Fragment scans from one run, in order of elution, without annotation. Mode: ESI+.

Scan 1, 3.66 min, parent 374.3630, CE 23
374.363 [999]
81.005 [29]
91.084 [27]
184.103 [25]
50.958 [24]
159.053 [24]

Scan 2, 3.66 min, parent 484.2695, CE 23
484.276 [999]
310.363 [565]
149.930 [537]
327.406 [518]

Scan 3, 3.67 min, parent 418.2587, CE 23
54.967 [999]
112.922 [939]
332.987 [938]
135.990 [793]

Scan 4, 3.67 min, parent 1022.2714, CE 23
1005.245 [999]
429.117 [98]
385.091 [93]
193.049 [79]
1006.243 [49]
961.224 [25]
791.153 [23]
237.076 [21]

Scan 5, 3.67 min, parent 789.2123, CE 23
772.184 [999]
193.050 [112]
194.053 [105]
771.184 [80]
772.269 [75]
126.141 [35]

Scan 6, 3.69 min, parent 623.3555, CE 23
623.354 [999]
441.073 [37]
317.838 [36]
328.766 [33]
196.805 [32]
368.815 [32]

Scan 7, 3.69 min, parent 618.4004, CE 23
149.023 [999]
193.050 [823]
533.108 [516]
385.092 [352]
69.070 [334]
359.076 [292]
65.911 [275]
242.072 [273]
214.754 [269]
559.767 [267]
66.913 [236]
80.003 [234]
118.957 [233]

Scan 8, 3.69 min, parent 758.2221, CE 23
299.062 [999]
429.088 [641]
503.107 [556]
415.037 [420]
355.070 [416]
359.028 [315]
281.051 [275]
239.095 [205]
221.085 [127]
341.018 [111]
167.056 [102]
225.043 [86]
149.045 [81]
758.223 [77]
295.104 [61]
91.057 [38]
80.948 [38]
285.010 [37]
325.222 [33]
480.869 [32]
453.478 [31]
369.121 [30]
131.163 [29]
286.313 [28]
295.857 [27]
286.067 [26]

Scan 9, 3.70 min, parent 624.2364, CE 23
239.095 [999]
295.104 [974]
221.084 [862]
101.912 [588]
176.106 [560]
223.792 [550]
99.017 [540]
361.981 [532]
309.148 [525]

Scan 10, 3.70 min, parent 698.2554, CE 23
295.103 [999]
369.122 [926]
225.043 [425]
239.095 [402]
221.084 [398]
80.948 [397]
451.198 [321]
368.840 [284]
92.869 [278]
113.973 [270]
191.173 [269]
336.965 [265]
88.912 [264]
191.044 [259]
239.041 [258]

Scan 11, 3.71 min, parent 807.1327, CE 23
807.140 [999]
177.008 [920]
457.352 [856]
486.590 [837]
184.133 [806]
100.926 [797]
123.941 [753]

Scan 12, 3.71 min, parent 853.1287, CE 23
853.126 [999]
825.137 [157]
781.100 [61]
435.444 [56]
746.570 [56]
584.193 [55]
153.187 [54]
155.144 [53]
491.268 [50]
832.721 [49]
660.549 [49]
104.000 [48]
469.975 [47]

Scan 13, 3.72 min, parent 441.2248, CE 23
441.224 [999]
311.129 [72]
54.996 [51]
401.725 [46]
384.206 [44]
378.668 [43]

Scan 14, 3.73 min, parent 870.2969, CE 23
102.128 [999]
374.001 [111]
397.479 [92]
274.023 [91]
144.817 [90]

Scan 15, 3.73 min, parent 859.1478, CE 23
791.158 [999]
713.200 [159]
740.648 [131]
659.867 [117]
357.736 [116]
275.308 [113]
457.895 [109]
261.135 [109]
290.320 [105]
120.010 [101]
592.846 [100]
558.613 [100]

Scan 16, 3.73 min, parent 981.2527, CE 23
964.227 [999]
193.050 [153]
963.229 [143]
194.054 [101]
387.099 [91]
791.156 [90]
386.095 [87]
385.091 [77]
388.099 [77]
599.122 [68]
707.761 [62]
132.833 [56]
220.168 [55]
374.223 [52]

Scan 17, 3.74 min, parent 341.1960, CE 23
173.096 [999]
257.826 [438]
190.818 [411]
87.998 [404]
89.961 [401]
92.077 [378]

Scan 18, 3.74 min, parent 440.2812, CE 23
311.129 [999]
74.955 [102]
240.878 [101]
393.200 [99]
335.846 [97]

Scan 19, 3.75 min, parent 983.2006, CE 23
983.200 [999]

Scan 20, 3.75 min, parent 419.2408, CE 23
419.240 [999]
345.250 [33]
376.442 [29]
307.157 [28]
186.093 [27]
297.678 [25]

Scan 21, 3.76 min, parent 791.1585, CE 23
791.158 [999]

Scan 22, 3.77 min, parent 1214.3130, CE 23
1197.285 [999]
1198.292 [111]
621.160 [102]
791.157 [93]
193.050 [88]
385.092 [88]
577.134 [81]
429.118 [77]
984.203 [33]
925.390 [29]
792.167 [28]
769.173 [27]
1076.347 [25]
176.166 [24]
780.492 [22]
698.627 [22]
657.090 [22]
410.755 [21]

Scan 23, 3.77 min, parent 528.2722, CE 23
387.254 [999]
320.084 [485]
104.031 [482]
216.004 [479]
174.840 [468]
103.938 [417]

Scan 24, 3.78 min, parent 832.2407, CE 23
355.070 [999]
299.062 [405]
281.051 [160]
239.095 [156]
429.089 [152]
415.038 [142]
221.085 [122]
503.109 [85]
489.056 [82]
487.817 [64]
96.866 [62]
295.103 [61]
815.200 [61]
709.574 [59]
340.075 [59]
422.032 [58]
225.044 [56]

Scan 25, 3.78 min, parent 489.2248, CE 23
489.223 [999]
418.995 [111]
267.122 [86]
457.194 [71]
314.878 [71]
93.953 [71]
277.896 [59]

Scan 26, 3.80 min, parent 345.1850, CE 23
131.086 [999]
118.893 [824]
65.033 [818]
251.142 [775]

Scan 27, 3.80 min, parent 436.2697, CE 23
412.258 [999]
429.070 [917]
106.087 [850]
80.084 [828]
61.887 [828]
63.974 [817]
90.074 [816]
113.002 [771]

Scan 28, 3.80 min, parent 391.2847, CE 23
113.972 [999]
81.058 [962]
180.016 [931]
315.164 [877]
166.064 [873]
348.365 [849]
269.744 [778]

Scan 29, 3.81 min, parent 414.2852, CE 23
152.816 [999]
215.101 [831]
364.901 [796]
50.993 [674]

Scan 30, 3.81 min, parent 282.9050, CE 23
252.267 [999]
189.870 [592]
210.833 [538]

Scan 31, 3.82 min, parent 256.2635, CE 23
256.263 [999]

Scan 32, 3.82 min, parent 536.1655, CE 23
299.062 [999]
415.037 [614]
281.051 [459]
503.109 [250]
144.942 [228]
57.896 [220]
222.161 [193]

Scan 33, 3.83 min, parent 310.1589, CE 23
310.159 [999]
255.031 [61]
222.948 [58]
60.073 [53]

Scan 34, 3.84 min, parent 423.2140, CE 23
423.214 [999]
132.004 [74]
346.150 [68]
72.985 [67]
73.891 [63]
368.268 [61]

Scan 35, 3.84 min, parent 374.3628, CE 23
374.363 [999]
63.657 [39]
263.588 [38]
111.785 [37]
72.765 [35]
59.511 [35]
69.406 [35]
91.173 [33]
177.170 [33]
140.660 [32]

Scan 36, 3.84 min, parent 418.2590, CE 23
311.669 [999]
282.961 [905]
388.061 [798]

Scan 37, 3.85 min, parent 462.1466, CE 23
313.379 [999]
218.796 [980]
131.160 [869]
191.242 [833]

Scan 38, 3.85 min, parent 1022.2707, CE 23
1005.245 [999]
193.050 [74]
385.092 [58]
429.116 [52]
791.159 [47]
792.162 [45]
449.695 [30]
204.946 [29]
444.716 [29]
353.991 [28]
148.115 [28]
583.327 [27]
287.078 [26]

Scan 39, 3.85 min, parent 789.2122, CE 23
772.185 [999]
193.049 [262]
194.053 [123]
771.183 [73]
377.140 [44]
366.413 [41]
619.598 [39]
327.154 [38]

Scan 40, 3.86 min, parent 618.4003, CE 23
184.073 [999]
98.903 [999]
363.213 [981]
148.139 [945]
124.046 [883]
69.021 [877]
351.991 [871]
162.088 [856]
103.861 [809]
170.218 [807]
299.915 [802]
183.214 [784]
177.977 [780]
180.803 [774]
65.900 [761]
156.065 [696]

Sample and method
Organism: Homo sapiens
Acquired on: Thermo Orbitrap Exploris 240
Sample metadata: material: cultured fibroblast cells; strain: HFF-hTERT fibroblasts; time: 24 hours post infection; treatment: mock infection; infection status: Uninfected
Study: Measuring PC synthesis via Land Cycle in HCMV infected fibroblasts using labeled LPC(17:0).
